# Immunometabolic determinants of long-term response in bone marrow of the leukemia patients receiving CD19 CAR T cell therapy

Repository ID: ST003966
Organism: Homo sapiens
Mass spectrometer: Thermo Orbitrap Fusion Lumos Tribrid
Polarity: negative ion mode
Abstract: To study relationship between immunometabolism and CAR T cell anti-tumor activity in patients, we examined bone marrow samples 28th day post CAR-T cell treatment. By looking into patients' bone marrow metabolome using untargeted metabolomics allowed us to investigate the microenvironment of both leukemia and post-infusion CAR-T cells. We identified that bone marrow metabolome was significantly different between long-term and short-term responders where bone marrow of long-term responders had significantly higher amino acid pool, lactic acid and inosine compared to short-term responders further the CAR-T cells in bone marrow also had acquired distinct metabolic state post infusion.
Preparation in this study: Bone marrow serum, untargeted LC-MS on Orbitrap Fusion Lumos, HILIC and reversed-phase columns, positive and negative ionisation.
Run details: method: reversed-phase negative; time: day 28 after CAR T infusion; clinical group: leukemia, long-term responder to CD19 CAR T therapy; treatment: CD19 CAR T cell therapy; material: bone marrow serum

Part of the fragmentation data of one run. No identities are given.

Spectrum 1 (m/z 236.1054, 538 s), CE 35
236.1046 5
192.1145 4
177.0912 8
148.0522 3
146.9378 5
145.9300 21
106.9432 2
102.9482 27
101.9404 100
100.9326 3
92.9952 3
88.9326 3
58.9603 2
58.9585 16
57.9507 14
56.9428 7
44.9977 9

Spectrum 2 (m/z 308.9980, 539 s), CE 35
240.9887 7
224.9944 22
204.9883 100
202.9913 5
192.9892 5
182.9866 5
178.9648 13
173.0015 5
154.9917 16
152.9956 7
132.9901 5
128.9956 8
116.9951 8
96.9594 15
92.9952 15
90.9853 96
80.9676 6
80.9646 43
71.0134 5
68.9953 10
64.9698 5
63.9619 9

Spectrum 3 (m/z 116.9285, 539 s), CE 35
116.9279 58
99.9252 100

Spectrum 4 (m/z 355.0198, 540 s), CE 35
294.9806 13
274.9938 13
266.9860 14
254.9881 11
251.0111 24
231.0046 78
228.9887 21
226.9929 11
210.9983 100
206.9870 14
204.9889 17
190.9921 96
178.9921 17
174.8633 11
154.9921 16
140.9953 25
128.9961 14
116.9954 20
112.9851 12
108.9902 15
92.9953 25
68.9954 16

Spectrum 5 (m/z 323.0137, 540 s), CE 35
282.9982 11
282.9799 20
254.9853 12
239.0108 10
219.0042 47
216.9884 53
214.9919 16
198.9980 81
194.9866 10
178.9918 100
174.9552 9
166.9918 28
154.9919 28
146.9605 13
130.9919 9
128.9955 17
116.9951 27
108.9902 10
104.9952 11
102.9330 13
92.9952 35
68.9952 15

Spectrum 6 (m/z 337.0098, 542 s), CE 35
276.9897 38
256.9834 70
248.9948 26
232.9832 47
228.9885 91
213.0134 63
204.9884 60
193.0072 100
190.9918 35
178.9919 25
173.0010 79
166.9918 51
154.9919 45
152.9954 33
140.9951 36
116.9951 89
115.0393 30
112.9850 24
108.9900 23
96.9690 35
92.9952 44
68.9953 43

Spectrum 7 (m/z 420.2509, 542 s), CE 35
375.2473 4
374.2439 100
312.9895 4
276.9897 5
266.9857 4
264.9894 4
256.9835 7
252.9899 4
248.9957 5
244.9836 5
228.9889 8
226.9929 4
216.9888 5
178.9925 4
170.9867 6
146.9870 5
144.9908 5
116.9278 5
112.9849 17
94.9944 12
92.9951 6
68.9953 10

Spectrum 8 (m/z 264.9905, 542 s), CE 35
264.9890 49
244.9834 22
216.9883 100
204.9904 9
197.0015 12
185.0013 8
178.9917 60
176.9957 14
156.9904 11
154.9916 7
140.9951 12
132.9899 10
128.9950 37
116.9951 33
112.9849 33
111.0053 7
108.9902 7
106.9259 12
99.9252 18
96.9595 18
94.9936 9
68.9953 55

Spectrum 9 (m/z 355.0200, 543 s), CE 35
294.9805 16
274.9933 13
266.9855 19
251.0106 19
231.0041 67
228.9886 24
218.9870 15
216.9884 13
210.9978 100
206.9870 13
204.9886 15
198.9813 14
190.9918 73
178.9918 22
170.9868 16
154.9919 41
140.9952 19
132.9900 24
116.9951 17
112.9849 13
108.9901 23
92.9952 24

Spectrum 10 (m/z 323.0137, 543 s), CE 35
282.9986 10
282.9799 29
262.9929 12
254.9854 12
242.9869 13
234.9980 10
219.0042 42
216.9883 54
214.9919 20
198.9980 65
192.9886 13
178.9918 100
174.9553 10
166.9919 24
154.9917 13
146.9607 15
128.9955 17
116.9951 31
108.9901 10
102.9329 12
92.9952 34
68.9953 15

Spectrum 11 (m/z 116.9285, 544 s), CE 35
116.9279 58
99.9252 100
73.0290 2

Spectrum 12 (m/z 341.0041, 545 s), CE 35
300.9909 7
280.9845 10
257.0021 7
254.9863 9
252.9892 12
236.9952 49
232.9837 8
216.9888 100
214.9928 9
204.9890 11
170.9870 9
166.9920 19
164.9961 7
142.9919 9
132.9902 7
128.9960 10
120.9902 7
116.9952 17
112.9851 9
102.9331 19
92.9953 25
68.9953 13

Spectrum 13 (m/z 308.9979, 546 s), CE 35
308.9971 4
240.9890 11
228.9897 5
224.9954 17
209.1542 8
204.9889 100
202.9928 4
200.9960 7
180.9903 4
173.0016 5
154.9922 11
152.9956 8
152.0839 9
132.9902 5
116.9952 8
108.9903 5
99.0084 16
96.9597 5
92.9952 12
90.9855 9
80.9649 6
68.9954 8

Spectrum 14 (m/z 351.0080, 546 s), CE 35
290.9870 24
266.9848 18
246.9989 57
244.9833 36
226.9927 72
216.9884 50
214.9923 36
206.9865 78
202.9919 30
198.9982 36
194.9867 28
187.0167 31
178.9918 100
166.9918 34
154.9920 22
152.9963 18
140.9951 49
132.9900 30
128.9954 31
116.9952 39
108.9900 27
92.9952 27

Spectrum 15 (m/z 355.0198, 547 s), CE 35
294.9801 18
274.9931 14
266.9851 31
254.9869 14
251.0102 20
231.0041 65
228.9886 31
226.9925 13
216.9882 15
210.9978 100
206.9865 14
204.9886 19
192.9884 17
190.9917 69
178.9918 19
154.9918 18
140.9951 19
116.9951 15
112.9850 15
108.9900 24
92.9952 21
68.9953 22

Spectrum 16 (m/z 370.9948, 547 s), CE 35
266.9853 60
264.9893 50
244.9832 62
226.9928 41
216.9885 100
214.9923 53
204.9884 37
194.9866 50
178.9919 82
170.9866 75
166.9918 59
154.9918 45
152.9961 64
146.9868 55
135.0056 50
132.9899 36
128.9958 59
116.9953 57
112.9850 35
108.9901 33
92.9952 87
68.9953 43

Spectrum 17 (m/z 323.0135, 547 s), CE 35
302.9865 14
282.9802 23
262.9930 15
254.9857 25
242.9870 15
234.9978 19
219.0041 55
216.9884 100
214.9919 27
198.9979 90
194.9866 15
192.9883 13
178.9918 94
166.9919 32
154.9921 27
146.9604 24
128.9955 16
116.9951 92
108.9901 13
102.9331 19
92.9952 63
68.9953 22

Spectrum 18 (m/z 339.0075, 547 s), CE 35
278.9865 23
250.9931 24
238.9923 21
232.9835 32
214.9927 22
204.9883 50
202.9919 39
194.9870 24
183.0112 77
182.9865 54
170.9867 34
166.9920 38
164.9956 27
154.9919 74
142.9919 29
132.9899 23
128.9959 28
116.9951 100
108.9900 41
102.9483 29
96.9594 23
92.9952 96

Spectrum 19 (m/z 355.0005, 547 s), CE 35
314.9871 16
294.9811 15
266.9857 32
251.0111 21
244.9840 15
231.0045 65
228.9889 33
216.9889 13
210.9983 100
204.9889 16
192.9889 19
190.9922 68
178.9922 18
154.9921 18
140.9953 19
132.9901 13
128.9963 12
116.9954 18
112.9852 14
108.9902 27
92.9953 20
68.9954 20

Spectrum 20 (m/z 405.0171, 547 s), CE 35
324.9901 21
304.9842 17
281.0009 41
276.9886 20
260.9948 56
254.9853 22
240.9885 100
228.9889 20
204.9886 17
190.9923 22
182.9868 16
170.9869 15
164.9958 16
154.9918 18
152.9961 15
128.9961 16
116.9951 22
112.9850 37
108.9901 16
94.9944 17
92.9953 29
68.9953 29

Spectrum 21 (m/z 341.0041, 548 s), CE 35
300.9907 8
280.9840 10
257.0017 12
252.9889 14
236.9952 53
232.9839 7
216.9888 100
214.9928 9
204.9889 11
192.9893 8
186.9985 8
166.9922 18
146.9867 7
132.9901 7
130.9919 7
128.9959 13
116.9953 19
108.9900 10
104.9953 7
102.9331 19
92.9953 22
68.9953 8

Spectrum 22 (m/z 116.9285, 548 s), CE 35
116.9279 62
99.9252 100

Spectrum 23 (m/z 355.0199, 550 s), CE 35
314.9861 16
294.9795 20
266.9849 45
253.0705 17
251.0099 20
231.0040 82
228.9881 47
226.9919 18
220.9833 15
216.9881 18
210.9976 100
204.9884 17
190.9916 79
178.9916 20
154.9917 33
140.9950 18
116.9952 22
112.9848 16
111.0081 31
108.9900 25
92.9951 21
68.9953 21

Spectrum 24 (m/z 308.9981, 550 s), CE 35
268.9825 6
248.9955 4
240.9886 13
228.9897 6
224.9948 25
220.9830 4
209.0026 4
204.9884 100
200.9955 5
192.9895 4
182.9867 5
173.0009 6
161.0018 5
154.9920 14
152.9960 5
146.9870 7
116.9954 8
112.9848 4
108.9901 5
92.9952 16
90.9853 4
68.9954 8

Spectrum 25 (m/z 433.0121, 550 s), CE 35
308.9956 12
306.9805 8
288.9895 16
278.9851 10
276.9887 10
268.9831 20
266.9865 8
264.9888 8
256.9838 10
249.0138 15
240.9883 23
229.0073 19
222.9981 8
190.9919 8
170.9866 9
152.9952 100
116.9279 11
112.9850 16
94.9944 10
92.9952 9
78.9586 29
68.9953 8

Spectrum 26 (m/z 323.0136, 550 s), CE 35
282.9987 15
282.9798 27
262.9924 13
254.9853 17
242.9872 14
234.9978 16
219.0041 46
216.9882 57
214.9920 17
198.9979 76
186.9982 17
178.9918 93
174.9553 16
166.9919 23
154.9917 15
146.9604 27
116.9951 29
102.9329 26
96.9691 46
92.9952 47
78.9586 100
68.9953 18

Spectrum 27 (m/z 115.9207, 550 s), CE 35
115.9201 50
99.9252 100
83.9305 3
41.9981 4

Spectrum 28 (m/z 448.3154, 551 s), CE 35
448.3143 100
305.0013 7
284.9951 14
282.9990 10
281.0021 8
264.9888 18
262.9939 10
260.9955 7
256.9838 11
252.9889 10
240.9889 8
228.9890 10
226.9930 7
178.9922 7
170.9869 13
146.9869 8
128.9962 7
112.9850 18
94.9944 10
92.9952 8
74.0243 18
68.9953 10

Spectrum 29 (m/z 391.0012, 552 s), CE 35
266.9853 100
264.9890 33
262.9930 29
244.9833 33
216.9884 80
204.9889 27
186.9977 33
182.9865 44
178.9920 49
174.9554 35
170.9868 46
166.9919 37
154.9919 49
152.9960 30
146.9868 38
144.9909 29
142.9919 43
128.9959 31
116.9952 56
112.9850 38
92.9952 54
68.9953 40

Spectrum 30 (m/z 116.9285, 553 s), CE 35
116.9279 59
99.9252 100

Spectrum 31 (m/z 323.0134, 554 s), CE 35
282.9986 8
282.9797 13
262.9934 6
254.9852 10
242.9871 8
234.9981 7
219.0040 20
216.9882 26
214.9918 8
198.9978 34
192.9884 6
178.9918 39
174.9555 9
166.9920 12
154.9919 10
146.9606 11
116.9951 11
102.9329 10
96.9691 44
92.9952 25
78.9586 100
68.9954 7

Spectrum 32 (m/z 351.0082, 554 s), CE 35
250.9928 19
246.9988 56
244.9829 17
226.9927 65
216.9883 41
214.9917 18
206.9865 64
204.9888 21
198.9978 34
194.9865 21
187.0169 22
186.9981 25
178.9918 100
166.9919 31
154.9918 24
140.9951 54
132.9900 18
128.9956 21
116.9951 29
108.9901 24
92.9952 32
59.0134 23

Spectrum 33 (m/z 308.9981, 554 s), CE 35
288.9906 8
284.2639 5
268.9836 10
240.9882 17
228.9895 6
224.9947 15
204.9884 100
202.9924 7
200.9956 8
182.9867 7
164.9959 5
154.9918 11
152.9958 5
146.9870 5
140.9954 6
132.9905 5
116.9952 10
110.8459 4
108.9902 4
96.9597 5
92.9951 12
68.9954 7

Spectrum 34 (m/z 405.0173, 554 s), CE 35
324.9895 17
304.9842 13
281.0011 36
278.9853 20
276.9889 14
260.9946 68
256.9833 15
240.9885 100
238.9931 15
231.0045 15
228.9894 19
212.9964 13
204.9890 13
185.0019 14
154.9920 17
132.9902 16
116.9951 17
116.9280 13
112.9850 31
108.9901 17
92.9952 22
68.9953 22

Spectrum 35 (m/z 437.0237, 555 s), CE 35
316.9841 28
313.0077 26
293.0012 45
290.9857 35
288.9884 24
272.9948 100
268.9832 34
266.9851 37
252.9885 74
240.9884 29
216.9887 33
182.9867 23
178.9920 30
154.9917 23
152.9956 42
146.9873 23
116.9954 25
116.9278 24
112.9850 70
108.9901 27
92.9952 23
68.9953 47

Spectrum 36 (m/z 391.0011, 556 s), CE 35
286.9918 29
266.9852 100
264.9893 36
244.9833 44
216.9882 91
204.9885 31
186.9980 37
182.9865 33
178.9921 29
174.9552 35
170.9867 57
166.9920 29
154.9919 43
146.9868 37
146.9602 33
142.9918 30
128.9961 43
116.9952 35
112.9850 43
96.9595 51
92.9952 50
68.9952 39

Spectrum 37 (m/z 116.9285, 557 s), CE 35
116.9279 59
99.9252 100
73.0290 2

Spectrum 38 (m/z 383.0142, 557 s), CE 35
282.9986 32
258.9988 57
256.9832 41
238.9926 100
231.0041 30
228.9885 47
226.9920 26
218.9865 77
216.9891 25
210.9980 56
206.9866 30
190.9919 63
178.9919 46
166.9920 30
152.9958 27
132.9899 25
116.9952 35
112.9850 37
108.9901 36
94.9942 26
92.9952 37
68.9953 32

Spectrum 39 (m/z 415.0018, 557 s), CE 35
306.9797 53
291.0048 47
290.9854 53
278.9854 35
270.9986 79
268.9831 45
258.9983 51
250.9927 100
240.9884 72
238.9924 44
230.9866 46
222.9980 61
218.9864 46
211.0166 41
202.9918 67
190.9917 46
178.9922 37
170.9868 40
116.9952 38
112.9849 47
94.9942 36
68.9953 44

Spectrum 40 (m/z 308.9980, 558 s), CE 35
308.9950 5
288.9891 5
268.9835 13
248.9962 5
240.9883 14
225.2696 5
224.9946 28
204.9884 100
202.9917 6
200.9963 5
182.9873 5
173.0011 5
154.9917 14
152.9956 9
132.9900 5
130.9919 5
116.9954 10
96.9595 9
92.9952 11
68.9956 8
53.0789 4
50.0180 4

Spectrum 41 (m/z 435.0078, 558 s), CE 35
306.9805 31
290.9852 55
288.9893 32
286.9922 27
270.9989 30
268.9831 63
246.9985 28
240.9885 71
238.9925 42
222.9987 26
216.9888 27
202.9923 36
190.9920 29
170.9867 53
152.9953 100
146.9867 28
112.9850 68
108.9901 29
94.9945 27
92.9952 70
78.9585 33
68.9953 43

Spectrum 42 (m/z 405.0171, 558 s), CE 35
324.9892 15
304.9837 13
281.0007 51
278.9847 27
276.9885 16
260.9944 70
256.9833 14
254.9855 15
240.9884 100
238.9927 15
228.9886 23
216.9893 14
204.9882 13
154.9919 13
152.9958 12
132.9899 13
116.9953 16
116.9278 14
112.9850 21
108.9899 12
92.9952 13
68.9953 17

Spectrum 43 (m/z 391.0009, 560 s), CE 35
302.9857 44
286.9912 30
266.9851 100
264.9888 40
246.9985 25
244.9834 42
218.9868 24
216.9883 86
214.9921 29
204.9886 24
178.9920 41
170.9866 36
154.9918 24
152.9958 25
146.9869 41
128.9960 32
116.9952 43
112.9849 36
108.9900 27
96.9597 49
92.9952 52
68.9953 32

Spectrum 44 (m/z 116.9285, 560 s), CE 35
116.9279 60
99.9252 100

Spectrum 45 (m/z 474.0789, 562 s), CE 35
224.0530 2
223.0507 5
222.0474 100
215.0438 5
214.0516 3
213.0482 40
202.0413 8
179.8981 2
112.9849 5
108.0197 8
94.9944 2
92.9953 2
68.9953 2

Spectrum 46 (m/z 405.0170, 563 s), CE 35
324.9897 18
304.9838 16
301.0077 14
296.9958 11
281.0005 40
278.9852 21
276.9886 15
260.9945 62
240.9883 100
228.9889 12
216.9891 12
204.9886 14
154.9920 13
146.9871 11
130.9920 10
128.9962 11
116.9951 12
116.9278 12
112.9850 19
108.9900 14
92.9953 16
68.9953 13

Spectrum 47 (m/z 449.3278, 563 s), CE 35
449.3261 100
419.3150 32
401.3047 29
383.2944 21
305.0010 23
302.9852 20
284.9944 31
282.9986 16
280.9828 17
272.9952 18
264.9881 39
256.9832 18
240.9885 20
228.9887 17
178.9926 15
170.9865 20
152.9961 16
146.9867 16
128.9961 21
112.9850 20
94.9945 16
92.9952 18

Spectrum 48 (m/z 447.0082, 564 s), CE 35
318.9799 56
303.0054 47
302.9858 33
300.9894 42
290.9856 46
282.9988 100
280.9823 31
266.9854 32
262.9924 95
258.9987 39
256.9835 48
255.0045 33
252.9882 38
242.9862 67
234.9982 51
214.9920 33
170.9868 45
146.9870 35
130.9919 39
112.9849 69
108.9900 36
68.9953 51

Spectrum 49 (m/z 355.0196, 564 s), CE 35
294.9797 7
266.9851 13
231.0040 32
228.9885 11
213.0482 25
210.9978 47
204.9884 10
190.9917 35
185.0170 100
175.8610 7
174.8631 7
169.0462 22
158.0062 30
154.9917 9
140.9952 8
136.9875 6
116.9951 8
113.0202 22
108.9900 7
96.9596 7
92.9952 9
87.0083 10

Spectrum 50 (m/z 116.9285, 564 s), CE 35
116.9279 58
99.9252 100

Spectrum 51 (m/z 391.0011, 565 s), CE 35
350.9861 17
330.9799 18
302.9854 29
286.9915 26
266.9851 100
264.9883 27
262.9926 23
244.9833 20
216.9883 68
204.9889 15
192.9891 18
178.9920 25
174.9551 30
166.9919 15
154.9917 23
146.9867 17
142.9922 16
116.9952 26
112.9850 17
108.9901 21
92.9951 20
68.9952 27

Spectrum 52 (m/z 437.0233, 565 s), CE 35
391.2843 51
316.9834 32
313.0074 25
293.0007 53
290.9850 66
288.9885 29
272.9946 100
268.9830 29
266.9854 34
264.9892 27
260.9955 32
252.9882 96
240.9883 40
216.9885 40
178.9923 26
170.9866 40
152.9958 28
128.9961 25
112.9848 37
108.9901 25
92.9952 34
68.9953 35

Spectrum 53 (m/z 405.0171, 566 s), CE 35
324.9901 12
316.9830 9
304.9834 13
301.0079 13
296.9955 11
281.0007 46
278.9851 22
276.9884 15
260.9945 59
257.0023 9
254.9849 10
252.9888 11
240.9884 100
238.9925 8
228.9898 8
204.9888 12
190.9920 9
146.9867 8
116.9954 9
112.9848 10
92.9953 12
68.9953 13

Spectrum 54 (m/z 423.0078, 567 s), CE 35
362.9865 32
342.9801 32
316.9818 32
314.9852 29
298.9913 52
278.9851 100
276.9891 26
274.9931 25
266.9855 37
254.9864 25
239.0119 26
228.9886 35
182.9865 27
178.9921 33
175.8611 31
174.8629 38
170.9866 35
130.9921 30
116.9953 34
112.9850 40
92.9954 30
68.9954 29

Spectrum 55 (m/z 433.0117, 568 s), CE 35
308.9959 16
306.9804 13
289.0263 14
288.9894 28
278.9854 13
269.0193 16
268.9831 26
264.9892 16
260.9951 14
256.9830 19
249.0132 23
240.9884 40
229.0073 22
228.9885 19
216.9888 18
209.0012 15
152.9951 100
146.9869 13
112.9849 13
108.9901 12
92.9952 18
78.9586 30

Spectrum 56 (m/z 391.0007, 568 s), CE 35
350.9867 23
330.9802 25
302.9853 28
286.9915 34
282.9976 19
266.9851 100
264.9884 30
262.9920 25
255.8379 27
244.9829 23
234.9979 20
216.9885 68
214.9920 21
178.9921 19
174.9553 33
154.9917 19
128.9962 27
116.9952 29
112.9850 20
108.9900 22
92.9952 40
68.9953 28

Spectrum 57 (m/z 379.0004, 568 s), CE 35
378.9994 7
338.9855 10
318.9803 22
311.1677 16
290.9851 25
255.0046 9
252.9880 8
250.9927 13
226.9931 9
215.0115 9
214.9921 10
210.9979 9
178.9919 12
174.9551 8
167.0112 9
140.9951 8
116.9952 10
112.9849 13
108.9901 11
92.9952 9
78.9586 100
68.9953 13

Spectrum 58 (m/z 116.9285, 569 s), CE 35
116.9279 57
99.9252 100

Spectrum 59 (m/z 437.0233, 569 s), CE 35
356.9761 28
336.9904 36
328.9828 19
316.9840 22
313.0079 24
293.0012 44
290.9850 66
288.9887 24
272.9944 100
268.9828 23
266.9850 28
252.9884 77
240.9889 24
216.9887 31
204.9890 20
166.9919 22
154.9919 26
152.9959 25
146.9869 34
112.9850 28
92.9952 29
68.9954 21

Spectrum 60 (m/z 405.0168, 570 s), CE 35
344.9964 9
324.9897 16
316.9824 9
304.9840 11
301.0069 12
296.9953 11
281.0006 39
278.9849 25
276.9881 16
274.9926 9
266.9855 10
260.9944 65
256.9839 9
240.9885 100
228.9881 13
216.9888 11
204.9884 12
146.9868 10
116.9951 11
112.9851 13
108.9900 14
92.9952 13

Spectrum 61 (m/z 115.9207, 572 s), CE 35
115.9200 55
99.9252 100
83.9304 4
41.9981 2

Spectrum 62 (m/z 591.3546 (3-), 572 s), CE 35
591.3523 100
573.3423 1
529.3517 3
415.3210 1
397.3094 1
149.6353 1
149.6256 1
149.6152 1
149.6054 1
113.0238 2

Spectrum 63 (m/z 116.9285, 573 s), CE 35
116.9279 57
99.9252 100
